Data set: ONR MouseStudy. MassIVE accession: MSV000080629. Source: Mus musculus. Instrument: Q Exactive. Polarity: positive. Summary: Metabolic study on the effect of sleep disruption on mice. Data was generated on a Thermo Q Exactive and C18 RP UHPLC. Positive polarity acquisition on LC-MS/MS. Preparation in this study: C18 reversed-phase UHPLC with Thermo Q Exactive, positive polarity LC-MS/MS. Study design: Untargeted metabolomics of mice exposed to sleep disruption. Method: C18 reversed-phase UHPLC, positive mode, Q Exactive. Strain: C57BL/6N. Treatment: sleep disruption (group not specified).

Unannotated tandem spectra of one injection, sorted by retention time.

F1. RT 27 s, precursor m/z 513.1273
mz,intensity
56.965,9
84.960,20
151.006,23
153.022,10
169.017,96
171.033,21
187.028,95
197.012,77
199.028,15
215.023,100
233.033,12
243.017,34
247.064,12
249.080,11
261.028,13
263.059,46
265.074,28
281.069,24
309.064,27
327.075,52
355.070,51
373.081,50

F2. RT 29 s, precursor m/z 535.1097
mz,intensity
140.068,21
193.015,20
218.994,14
221.010,5
237.005,43
238.008,4
255.015,20
264.999,19
283.008,9
285.041,11
287.055,4
331.046,37
332.049,5
377.052,100
378.055,17
395.062,11

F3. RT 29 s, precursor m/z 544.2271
mz,intensity
71.049,66
85.029,100
96.044,5
97.028,10
129.054,20
140.068,5
164.070,5
180.065,9
256.081,11
258.097,17
270.098,24
286.092,5
288.107,72
289.111,12
316.101,10
320.134,38
348.129,15
366.139,11
380.155,5
398.166,10
526.213,5
544.222,12

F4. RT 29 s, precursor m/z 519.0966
mz,intensity
71.049,5
85.028,16
129.054,3
140.068,6
192.999,6
211.008,13
271.044,6
286.043,5
287.039,100
288.040,12
289.055,31
290.057,4
315.034,14
332.051,3
333.044,43
334.046,5
361.036,8
361.111,4
425.336,3

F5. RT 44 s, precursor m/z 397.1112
mz,intensity
74.097,4
78.875,4
107.049,21
111.957,4
140.068,11
277.067,8
294.963,5
397.110,100

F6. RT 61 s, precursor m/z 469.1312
mz,intensity
118.940,6
140.068,52
147.044,15
152.069,6
165.015,7
169.190,7
188.023,6
201.037,10
303.114,7
368.283,7
469.131,100

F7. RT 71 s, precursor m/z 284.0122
mz,intensity
89.060,4
105.034,47
107.049,85
109.101,3
121.028,5
135.045,4
147.045,3
149.060,4
167.029,9
167.070,11
181.065,15
194.974,100
195.977,5
211.097,4
212.985,57
213.988,4
225.076,16
243.060,5
261.070,23
284.013,90

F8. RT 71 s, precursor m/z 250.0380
mz,intensity
84.960,65
102.970,9
105.034,5
107.049,23
157.065,3
191.002,18
191.070,5
192.911,3
209.012,100
210.016,11
227.022,15
232.928,9

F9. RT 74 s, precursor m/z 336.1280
mz,intensity
89.036,3
107.049,100
108.053,16
147.044,21
181.065,14
272.013,6
305.063,5
329.813,3

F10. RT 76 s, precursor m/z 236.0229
mz,intensity
55.935,7
56.965,3
90.977,7
111.044,10
121.029,13
127.039,8
177.055,6
179.106,6
181.966,3
194.997,12
201.923,6
213.007,100
213.922,19
214.011,10
231.017,34

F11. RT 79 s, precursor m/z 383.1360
mz,intensity
57.939,4
58.991,3
69.034,4
140.068,10
164.931,4
185.042,6
192.039,6
213.038,5
322.153,5
347.959,4
383.133,100

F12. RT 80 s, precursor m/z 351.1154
mz,intensity
51.938,3
90.977,16
107.049,15
121.029,3
316.100,5
319.091,5
351.115,100

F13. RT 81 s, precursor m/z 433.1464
mz,intensity
99.122,11
107.049,47
147.046,11
152.059,11
205.048,100
270.853,11
339.727,13
405.448,12

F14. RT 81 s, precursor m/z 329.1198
mz,intensity
50.074,2
82.056,2
104.903,2
107.049,4
114.054,2
121.028,16
147.044,4
151.039,2
189.065,2
191.082,2
194.232,2
205.061,7
217.061,4
219.077,3
247.071,3
249.086,4
265.082,3
281.112,2
297.094,45
298.098,4
305.952,3
329.121,100

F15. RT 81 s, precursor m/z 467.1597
mz,intensity
85.029,17
97.029,4
107.049,100
108.053,12
127.039,5
140.068,42
145.050,10
147.044,5
185.042,4
245.078,28
304.093,3
305.099,4
342.945,3
467.161,55

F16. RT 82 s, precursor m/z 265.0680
mz,intensity
73.029,11
81.033,9
84.959,7
107.049,49
121.029,11
122.071,10
135.002,8
144.047,9
145.064,9
147.044,13
149.083,8
158.043,11
167.070,28
173.060,36
190.063,8
205.087,27
213.008,89
219.102,12
231.017,30
237.908,14
247.096,8
265.068,100

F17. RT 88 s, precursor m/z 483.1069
mz,intensity
78.876,6
85.029,10
97.029,15
104.910,7
107.049,100
108.053,10
140.068,31
199.130,15
272.101,7
291.313,7
374.149,6
408.373,6
483.104,63

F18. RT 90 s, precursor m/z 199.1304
mz,intensity
55.935,4
74.097,16
88.968,4
98.975,1
100.076,7
105.033,3
106.992,3
107.049,2
125.002,7
125.961,1
128.951,22
135.946,7
140.047,4
146.961,13
151.076,1
153.955,4
158.003,4
158.961,8
174.984,4
176.013,2
176.983,5
199.131,100

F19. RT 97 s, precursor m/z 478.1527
mz,intensity
69.034,4
85.029,11
97.028,16
105.034,100
106.037,8
107.049,16
121.028,6
123.044,7
127.039,7
141.018,7
145.050,4
223.061,6
263.056,6
281.065,16
425.110,8

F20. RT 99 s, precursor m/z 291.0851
mz,intensity
69.034,11
105.033,10
119.049,7
127.039,6
147.044,100
148.047,9
291.084,72

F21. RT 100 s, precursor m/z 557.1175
mz,intensity
98.976,22
112.991,32
131.002,43
140.068,48
143.002,18
149.012,22
170.997,17
173.011,27
185.012,100
203.022,98
227.023,19
235.028,41
245.034,43
253.039,69
277.039,22
281.033,23
289.037,37
303.055,27
305.055,26
307.049,24
321.065,18
363.075,26

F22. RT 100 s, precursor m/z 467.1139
mz,intensity
74.097,5
85.028,5
97.028,5
105.034,11
107.049,13
126.055,5
137.059,5
140.068,100
141.071,7
147.044,19
467.114,54

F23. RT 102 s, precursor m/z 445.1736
mz,intensity
69.034,4
71.050,4
84.045,3
85.028,11
97.028,25
105.034,100
106.037,11
107.049,16
123.044,13
125.023,13
127.039,4
140.068,11
143.034,12
147.044,5
205.047,5
265.071,4
445.168,79

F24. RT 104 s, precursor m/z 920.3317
mz,intensity
71.049,31
85.029,46
97.028,5
105.034,19
127.039,7
129.055,25
145.050,5
147.044,100
147.065,4
148.048,8
165.055,5
267.086,17
291.085,3
309.096,39
310.099,5
455.154,15

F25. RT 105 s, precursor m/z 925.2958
mz,intensity
147.044,3
453.137,72
454.139,12
495.147,100
496.150,18

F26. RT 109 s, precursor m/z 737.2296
mz,intensity
105.033,6
111.983,5
147.043,5
173.048,5
297.818,6
307.077,24
355.096,5
453.136,100
454.139,18
505.373,6
616.272,7
691.148,5

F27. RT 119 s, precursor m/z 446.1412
mz,intensity
71.049,3
84.045,4
85.029,5
97.028,3
105.034,5
106.026,3
107.049,14
114.055,3
142.050,4
160.061,13
181.047,100
182.053,6
286.081,6
287.088,4
306.094,3
345.095,31
346.098,6
446.142,58

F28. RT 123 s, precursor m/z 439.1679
mz,intensity
95.049,15
105.034,4
107.049,6
123.044,47
124.047,3
137.060,9
140.047,8
147.044,7
151.039,19
155.070,47
156.074,4
160.061,4
167.070,19
177.055,3
178.062,5
179.070,5
183.065,100
184.069,10
195.065,6
225.076,11

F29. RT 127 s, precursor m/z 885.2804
mz,intensity
105.033,3
107.049,10
147.044,3
181.047,11
205.047,6
329.084,19
415.138,3
445.112,7
463.122,9
493.132,100
494.136,21

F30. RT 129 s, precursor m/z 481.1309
mz,intensity
107.049,43
129.031,5
137.060,15
180.039,7
181.047,100
182.051,8
217.032,4
286.081,21
287.085,4
297.111,3
445.110,14
446.113,4
463.121,6
481.132,86

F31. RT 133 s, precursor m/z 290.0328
mz,intensity
56.965,4
84.960,6
107.049,17
147.044,12
149.023,20
153.018,29
167.034,5
195.032,6
213.043,4
215.070,19
216.074,4
221.012,8
239.023,100
240.026,11
243.065,17
244.068,4
257.033,52
258.036,6
267.017,6
268.056,4
271.059,6
285.027,3

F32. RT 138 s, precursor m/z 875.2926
mz,intensity
107.049,27
181.047,40
182.051,4
185.042,4
309.094,7
449.142,100
450.145,32
451.148,4

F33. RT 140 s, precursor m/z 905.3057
mz,intensity
85.028,4
107.049,100
108.053,12
147.044,10
160.061,5
178.071,3
179.031,4
181.047,63
182.050,4
201.037,4
286.082,5
375.040,4
447.126,20
448.130,10
449.143,16
463.118,5
465.137,13
479.155,76
480.158,29

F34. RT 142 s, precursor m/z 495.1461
mz,intensity
97.029,4
105.034,47
107.049,36
121.028,5
123.044,4
129.031,7
137.060,5
140.068,4
147.044,5
180.039,13
181.047,100
182.051,6
232.082,7
265.070,10
279.086,5
286.081,41
287.052,4
287.085,8
445.111,30
446.113,6
463.123,8
495.147,64

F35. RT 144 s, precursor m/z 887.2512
mz,intensity
97.028,3
107.049,100
108.053,12
135.042,8
179.032,31
181.047,8
201.037,24
307.077,3
447.127,16
448.129,3
463.121,91
464.124,17

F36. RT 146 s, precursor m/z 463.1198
mz,intensity
73.029,4
85.029,13
97.028,13
105.033,10
107.049,54
108.053,7
135.042,5
143.034,5
160.060,5
163.039,28
167.034,16
179.032,22
181.048,8
201.037,15
229.086,37
230.089,6
257.081,100
258.084,17
285.075,42
286.079,7
303.086,11
463.120,31

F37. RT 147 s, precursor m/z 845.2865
mz,intensity
107.049,24
179.031,12
181.047,17
307.078,5
421.147,52
422.150,11
447.126,100
448.130,19

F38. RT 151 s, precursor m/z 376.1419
mz,intensity
105.034,13
107.049,18
119.049,6
121.065,6
131.049,12
137.060,21
147.044,9
149.060,7
151.039,17
151.075,6
153.055,6
161.059,8
165.018,47
167.070,100
168.074,12
175.075,6
179.070,12
183.029,41
191.070,14
203.071,9
285.075,74
286.079,16

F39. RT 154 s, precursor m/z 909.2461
mz,intensity
107.049,35
133.026,3
135.042,8
160.061,4
179.031,30
183.026,5
185.042,4
287.091,5
325.068,7
351.069,4
401.121,5
445.110,100
446.113,21
487.121,38
488.124,9

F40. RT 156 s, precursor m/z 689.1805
mz,intensity
107.049,37
133.026,4
135.042,8
147.005,7
179.032,31
183.026,6
205.047,9
267.063,11
267.156,3
401.120,6
445.110,100
446.114,21

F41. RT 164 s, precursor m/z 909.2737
mz,intensity
147.044,17
201.037,15
287.091,8
309.069,6
367.064,6
445.147,55
446.150,20
447.160,8
469.109,8
487.121,100
488.125,21

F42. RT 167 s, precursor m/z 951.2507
mz,intensity
201.037,16
287.090,3
309.073,8
367.063,7
469.110,8
487.121,100
488.124,22

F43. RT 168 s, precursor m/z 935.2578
mz,intensity
147.044,4
185.042,10
189.016,3
201.037,15
287.091,7
309.072,17
351.068,10
367.064,7
469.111,8
471.126,100
472.129,21
487.121,88
488.124,20

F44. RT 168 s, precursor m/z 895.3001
mz,intensity
147.044,6
185.042,12
287.091,6
309.071,11
351.069,11
447.162,100
448.166,22
471.126,99
472.129,20

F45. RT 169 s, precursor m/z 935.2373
mz,intensity
85.029,15
97.028,5
127.039,7
145.050,12
147.044,21
167.034,5
185.042,11
201.037,18
209.044,13
233.045,5
287.091,21
288.095,4
299.091,4
309.070,15
351.068,9
353.101,4
367.063,7
469.111,9
471.126,93
472.130,21
487.121,100
488.124,20

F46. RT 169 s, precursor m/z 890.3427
mz,intensity
97.028,3
147.044,100
148.047,8
167.034,8
287.091,74
288.094,11
309.096,28
310.099,4

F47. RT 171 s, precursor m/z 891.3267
mz,intensity
85.028,4
97.028,4
147.044,100
148.047,12
167.034,9
287.091,89
288.094,20
309.096,27
310.099,6

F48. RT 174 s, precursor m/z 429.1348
mz,intensity
69.034,7
85.029,11
97.028,6
105.034,100
106.037,8
127.039,12
147.044,7
179.034,14
193.050,4
197.044,6
221.044,6
232.070,5
245.044,11
249.039,27
263.055,29
267.086,6
291.049,16
299.090,5
309.059,6
351.086,6
369.097,5
411.109,5

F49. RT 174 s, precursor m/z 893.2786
mz,intensity
85.028,6
147.044,18
167.034,18
287.091,100
288.094,15
309.071,3
447.162,94
448.166,19
469.110,37
470.114,8

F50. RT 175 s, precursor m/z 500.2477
mz,intensity
97.028,3
145.028,10
147.044,7
177.055,100
178.058,9
339.108,16
340.111,3

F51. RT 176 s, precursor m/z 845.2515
mz,intensity
147.044,9
183.026,8
204.076,29
205.081,3
218.055,4
287.091,7
308.065,5
309.072,13
369.130,7
397.125,4
399.103,41
399.142,94
400.106,7
400.146,17
469.110,100
470.114,28

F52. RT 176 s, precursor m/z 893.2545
mz,intensity
85.028,5
143.034,3
147.044,15
167.034,19
287.091,100
288.094,15
447.163,7

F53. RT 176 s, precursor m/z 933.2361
mz,intensity
127.075,5
147.044,7
177.054,9
183.026,5
201.037,17
202.071,8
287.091,20
309.072,11
367.063,6
469.111,44
470.113,10
487.121,100
488.125,20

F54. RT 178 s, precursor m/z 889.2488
mz,intensity
147.044,5
287.091,5
309.071,4
347.074,7
443.131,100
444.135,20
469.110,36
470.114,8

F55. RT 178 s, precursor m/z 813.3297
mz,intensity
105.033,6
107.049,6
147.044,5
183.026,7
287.092,6
296.072,3
308.065,6
309.072,11
367.209,66
368.212,11
469.110,100
470.114,23

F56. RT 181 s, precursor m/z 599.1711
mz,intensity
69.034,8
70.065,8
97.028,6
105.034,19
107.049,49
108.053,6
121.028,11
127.039,12
137.060,8
147.044,24
149.060,7
151.039,86
152.042,8
153.018,8
173.021,17
177.055,11
181.047,100
182.051,9
287.090,9
288.094,7
335.073,32
599.174,28

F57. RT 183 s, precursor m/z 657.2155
mz,intensity
105.034,15
107.049,7
137.060,7
145.028,19
147.044,13
149.060,4
151.039,8
177.055,100
178.058,9
205.047,7
321.096,4

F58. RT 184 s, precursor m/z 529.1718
mz,intensity
71.050,4
74.097,5
85.028,4
97.029,3
105.034,15
107.049,21
123.044,4
127.039,4
127.075,4
137.059,6
140.068,100
147.044,20
167.071,4
177.054,5
529.169,85

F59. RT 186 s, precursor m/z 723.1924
mz,intensity
105.034,24
107.049,8
127.039,4
147.044,14
163.039,7
249.076,6
267.086,5
289.068,37
290.071,5
333.063,86
334.065,10
413.121,100
414.124,21

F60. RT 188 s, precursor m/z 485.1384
mz,intensity
71.049,3
85.029,3
97.028,14
105.034,14
107.049,12
119.049,5
123.044,4
131.049,4
137.060,6
140.068,30
145.028,12
147.044,100
148.048,10
161.060,4
165.055,7
177.055,53
178.058,5
195.065,7
219.102,3
378.153,3
410.134,7
485.139,26

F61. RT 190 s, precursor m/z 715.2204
mz,intensity
69.034,15
85.028,16
97.028,10
105.034,100
106.037,8
107.049,9
109.028,4
123.044,8
127.039,20
181.047,25
201.036,4
203.052,4
245.063,6
329.085,5
331.100,3
451.121,84
452.125,17
575.172,7
715.221,42

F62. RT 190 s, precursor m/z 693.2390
mz,intensity
69.034,5
105.034,100
106.037,6
107.049,81
108.052,5
127.039,11
231.065,4
249.076,5
267.086,25
268.089,3

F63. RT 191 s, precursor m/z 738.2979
mz,intensity
69.034,4
85.028,4
97.028,4
105.034,100
106.037,7
107.049,92
108.052,7
123.044,4
127.039,13
131.049,3
137.060,7
145.050,4
147.044,34
151.039,3
177.055,7
231.065,6
249.075,10
267.086,53
268.089,7
347.094,4
365.194,3
367.209,3
